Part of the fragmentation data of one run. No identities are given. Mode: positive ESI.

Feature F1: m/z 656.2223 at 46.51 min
ProductMz	149.0442	221.0850	223.0628	225.0425	251.0935	266.9993	281.0503	285.0085	299.0605	341.0169	355.0688	359.0265	371.1003	429.0886
Height	0.07	0.08	0.11	0.04	0.05	0.10	0.24	0.18	0.13	0.16	1.00	0.10	0.04	0.03

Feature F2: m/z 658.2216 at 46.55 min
ProductMz	223.0462	355.0942	356.0714	357.1082	371.1259	372.1846	373.1460	445.1653	446.1799	447.2455	579.2180	593.2135	595.1152
Height	0.03	0.18	0.13	0.28	0.10	0.08	0.17	0.04	0.05	0.11	0.07	0.04	1.00

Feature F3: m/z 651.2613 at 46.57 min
ProductMz	143.0365	144.9497	159.0237	171.0759	173.1230	183.9841	185.0022	201.0726	211.1559	213.1333	265.2356	313.2007	321.2486	339.3152	369.3078	591.5670	593.4625	594.4385	595.3702	632.7242	633.6713	634.6412
Height	0.03	0.03	0.03	0.06	0.05	1.00	0.13	0.05	0.05	0.03	0.08	0.04	0.05	0.10	0.08	0.04	0.03	0.08	0.06	0.05	0.09	0.03

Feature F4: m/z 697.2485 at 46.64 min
ProductMz	250.2524	251.2556	262.2522	263.2556	272.2581	280.2626	514.4587	516.4765	517.4778
Height	0.18	0.04	1.00	0.24	0.04	0.07	0.03	0.09	0.05

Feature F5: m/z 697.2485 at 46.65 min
ProductMz	262.2089	504.5425	505.5610	516.5343	517.5325	518.5255	519.5542	534.5416	535.5484	599.6202	638.5393	641.4604	679.6282
Height	0.08	0.05	0.03	1.00	0.57	0.11	0.06	0.38	0.21	0.03	0.06	0.11	0.04

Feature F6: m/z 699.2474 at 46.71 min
ProductMz	362.2463	469.4055	516.5830	517.6068	518.5801	519.6030	520.5788	534.8333	535.7612	536.5763	537.4783	600.6695	639.6065	640.5070	641.7154	642.4973	643.4385	653.4158	663.7393	681.6377	682.5928	690.5956
Height	0.07	0.09	0.26	0.21	0.70	0.18	0.17	0.08	0.10	0.30	0.19	0.07	0.49	1.00	0.14	0.18	0.12	0.07	0.10	0.32	0.16	0.11

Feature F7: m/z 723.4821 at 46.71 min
ProductMz	146.9814	500.4815	540.4729	664.4651
Height	0.14	0.03	1.00	0.30

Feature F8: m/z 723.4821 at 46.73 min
ProductMz	362.2949	363.2713	540.5776	664.5729	705.6057
Height	0.05	0.04	0.05	1.00	0.04

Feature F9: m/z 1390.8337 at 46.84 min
ProductMz	353.3274	449.2189	531.5969	541.6454	642.7428	732.7379	818.8232	870.8724	905.7264	960.5551	984.7413	1026.7592	1098.4584	1196.5192	1300.9895	1305.8628	1312.6207	1314.7700	1327.6627	1330.5598	1372.9818	1373.9584
Height	0.28	0.17	0.17	0.40	0.19	0.22	0.26	0.37	0.27	0.27	0.17	0.16	0.15	0.21	0.41	0.44	0.30	0.42	1.00	0.54	0.44	0.18

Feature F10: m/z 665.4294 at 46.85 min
ProductMz	111.1030	127.8853	146.9816	149.0597	184.0720	203.0133	207.1375	363.1695	439.2000	441.1779	471.3304	479.2335	495.2679	496.2627	497.2397	535.2955	540.4681	541.4771	553.3027	591.3572	647.4205	658.9315
Height	0.04	0.03	0.04	0.08	0.05	0.04	0.04	0.05	0.10	0.04	0.05	0.16	0.10	0.06	0.29	0.48	0.07	0.25	0.12	0.72	1.00	0.03

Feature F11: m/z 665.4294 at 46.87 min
ProductMz	541.5693	553.3563	591.4490	609.4592	647.5167
Height	0.04	0.04	0.12	0.40	1.00

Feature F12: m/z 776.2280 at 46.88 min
ProductMz	147.0652	149.0445	184.0728	207.0317	223.0635	225.0423	266.9988	281.0501	285.0087	299.0605	341.0168	355.0689	359.0276	371.0993	415.0342	429.0880
Height	0.05	0.12	0.85	0.04	0.23	0.06	0.16	0.35	0.21	0.16	0.36	1.00	0.21	0.05	0.05	0.10

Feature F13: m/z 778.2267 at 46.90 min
ProductMz	183.9827	281.0556	282.9834	299.0623	355.0565	356.0998	357.0675	371.0756	372.1132	373.1296	429.1677	430.1331	431.0845	445.0916	446.0820	447.1158	503.1061	504.1844	505.0970	521.1537	741.4840	743.0807
Height	1.00	0.15	0.07	0.08	0.15	0.09	0.10	0.18	0.09	0.17	0.12	0.10	0.19	0.12	0.09	0.19	0.18	0.18	0.47	0.10	0.09	0.94

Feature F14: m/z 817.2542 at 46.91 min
ProductMz	184.0227	219.1432	282.9645	461.3116	463.2952	535.5360	549.5099	604.4402	636.5753	676.5159	693.7174	742.6993	743.5245	744.4225	756.6838	757.5937	758.5495	773.5601	774.6353	798.6192	799.6201	800.7529
Height	0.35	0.35	0.28	0.15	0.09	0.50	0.08	0.08	0.08	0.10	0.08	0.13	0.16	0.73	0.12	0.46	0.28	0.08	0.10	0.51	1.00	0.35

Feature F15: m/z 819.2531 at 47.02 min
ProductMz	184.1034	195.0247	461.2006	609.1172	625.6162	634.7591	636.2661	647.6229	689.8232	699.6283	729.4919	745.6382	746.5792	758.6846	759.6904	760.7325	783.7527	786.7697	787.4128	800.7961	801.6624	803.0294
Height	0.23	0.18	0.10	0.07	0.15	0.41	0.10	1.00	0.09	0.17	0.13	0.12	0.18	0.10	0.16	0.14	0.07	0.07	0.09	0.27	0.33	0.19

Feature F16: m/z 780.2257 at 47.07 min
ProductMz	184.0225	184.9797	283.0390	311.2999	357.1660	373.1468	431.1728	505.2469	506.1918	507.1456	721.6812	744.0015	745.2216
Height	1.00	0.17	0.03	0.06	0.04	0.04	0.04	0.05	0.04	0.05	0.05	0.05	0.21

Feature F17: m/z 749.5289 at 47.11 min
ProductMz	105.0693	131.0854	132.8587	155.0655	184.0730	185.0768	243.2110	268.2144	313.2762	315.8405	339.2903	359.2577	360.2601	388.2912	390.2753	391.2719	520.8148	564.5118	640.9754
Height	0.04	0.05	0.03	0.03	1.00	0.15	0.04	0.04	0.06	0.05	0.05	0.09	0.11	0.04	0.08	0.05	0.03	0.05	0.04

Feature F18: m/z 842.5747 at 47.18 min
ProductMz	262.2754	487.4542	513.4454	517.8284	518.7220	545.3698	657.7695	659.5444	680.6957	691.9321	701.6606	740.3706	741.5702	755.7004	757.6323	762.9490	782.7168	783.5142	810.9716	823.6778	824.7322	825.6772
Height	0.28	0.33	0.16	0.12	0.22	0.13	0.99	0.17	0.13	0.16	0.26	0.20	1.00	0.15	0.15	0.16	0.24	0.23	0.12	0.23	0.98	0.71

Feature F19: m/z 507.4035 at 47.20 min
ProductMz	95.0852	108.0749	109.1011	142.0179	152.1199	152.1392	154.8027	171.0190	209.2137	243.0170	247.8622	368.6808	438.7958	481.9146	489.4684
Height	0.64	0.33	1.00	0.35	0.37	0.30	0.28	0.34	0.35	0.75	0.33	0.38	0.32	0.33	0.52

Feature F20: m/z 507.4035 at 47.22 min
ProductMz	221.9397	224.9638	271.1453	284.2882	343.3979	417.4437	419.0713	435.4633	445.4269	446.7958	447.5479	448.2656	449.7743	461.5533	462.4893	465.3867	471.4698	475.4490	488.5649	489.4466	490.4923	498.6532
Height	0.03	0.04	0.03	0.03	0.03	0.03	0.06	0.05	0.03	0.04	0.09	0.03	0.09	0.05	0.11	0.04	0.08	0.03	0.10	1.00	0.15	0.06

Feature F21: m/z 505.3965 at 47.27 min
ProductMz	191.1772	221.9864	223.1348	281.0222	282.1232	283.1934	301.1581	335.4119	337.3977	364.4181	401.2536	417.1537	427.2916	433.4610	445.4829	447.4960	449.4772	486.7147	487.5531	488.3868	489.2160	497.0376
Height	0.06	0.07	0.04	0.19	0.13	0.23	0.05	0.04	0.04	0.05	0.04	0.17	0.06	0.04	0.10	0.07	0.14	0.13	1.00	0.18	0.05	0.20

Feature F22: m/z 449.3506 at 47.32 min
ProductMz	85.0735	86.0693	99.0342	100.1241	141.0586	142.0637	143.0362	148.9549	149.9983	151.0181	289.1791	290.2202	291.1770	307.2162	308.2163	309.2041	389.4373	391.3786	413.4828	430.4153	431.4267	432.4253
Height	0.27	0.15	0.25	0.16	0.82	0.67	0.18	0.11	0.07	0.05	0.49	0.92	1.00	0.05	0.25	0.30	0.03	0.06	0.03	0.04	0.33	0.03

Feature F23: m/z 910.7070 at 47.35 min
ProductMz	283.0594	284.1879	285.1806	604.4330	626.6977	628.7526	647.6188	648.6323	649.5890	650.6776	651.6871	691.6326	692.5550	726.7191	774.2531	821.1744	828.5601	850.5798	851.6307	875.8593	892.8536	893.7820
Height	0.54	0.23	0.24	0.10	0.14	0.27	0.27	0.27	0.57	1.00	0.40	0.15	0.31	0.38	0.20	0.21	0.13	0.26	0.25	0.17	0.36	0.14

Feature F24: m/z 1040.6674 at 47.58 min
ProductMz	536.5611	698.8047	860.6702	878.6074	900.6642	929.5272	955.6600	982.8400	1004.6677	1022.6818	1023.6513
Height	0.35	0.05	0.17	0.09	0.06	0.08	0.06	0.04	0.05	1.00	0.04

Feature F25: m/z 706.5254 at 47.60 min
ProductMz	183.9967	184.9835	186.0113	688.6135
Height	1.00	0.27	0.11	0.03

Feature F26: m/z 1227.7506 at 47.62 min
ProductMz	413.4276	467.8269	527.4675	588.9510	700.7274	788.6650	844.6029	860.2721	870.2333	903.8696	929.6432	945.6623	971.7405	974.0046	1007.0421	1065.6228	1137.5160	1169.7089	1174.0269	1189.9465	1192.0219	1210.0164
Height	0.27	0.13	0.24	0.17	0.33	0.14	0.70	0.16	0.17	0.46	0.39	0.17	0.60	0.17	0.24	0.76	0.29	0.21	0.14	0.27	0.18	1.00

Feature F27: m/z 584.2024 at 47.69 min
ProductMz	237.0792	238.0797	239.0758	311.0975	313.0952
Height	1.00	0.33	0.58	0.05	0.07

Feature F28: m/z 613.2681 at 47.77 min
ProductMz	239.1845	269.2330	327.3129	340.0329	594.8653	596.2065
Height	0.55	0.03	0.45	0.25	0.08	1.00

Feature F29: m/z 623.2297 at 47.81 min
ProductMz	108.1149	148.8415	180.9842	260.1179	330.0220	433.1537	434.1548	434.6759	444.2972	510.2041	511.2007	511.2587	534.9683	567.3224
Height	0.17	0.14	0.16	0.16	0.17	0.41	0.58	0.21	0.19	0.15	0.23	0.40	1.00	0.32

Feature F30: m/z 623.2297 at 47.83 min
ProductMz	272.2802	337.2701	433.1863	434.3215	491.5765	507.5706	509.3448	510.3221	511.4014	534.9700	536.1473	560.5519	562.6098	563.5205	564.5290	565.6824	566.3808	567.3351	587.5771	604.6277	605.6401	606.5613
Height	0.08	0.08	0.14	0.13	0.11	0.09	0.11	0.14	0.21	0.35	0.25	0.12	0.14	0.53	0.08	0.26	0.24	1.00	0.13	0.50	0.94	0.15

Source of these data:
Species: Homo sapiens
Mass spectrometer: LTQ Orbitrap Velos
Study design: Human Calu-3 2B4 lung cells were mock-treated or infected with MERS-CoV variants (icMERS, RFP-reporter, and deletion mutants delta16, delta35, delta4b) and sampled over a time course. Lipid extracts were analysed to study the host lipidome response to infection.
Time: 24 hours
Material: Calu-3 2B4 cells
Treatment: mock infection
Method: lipidomics, positive mode
Title: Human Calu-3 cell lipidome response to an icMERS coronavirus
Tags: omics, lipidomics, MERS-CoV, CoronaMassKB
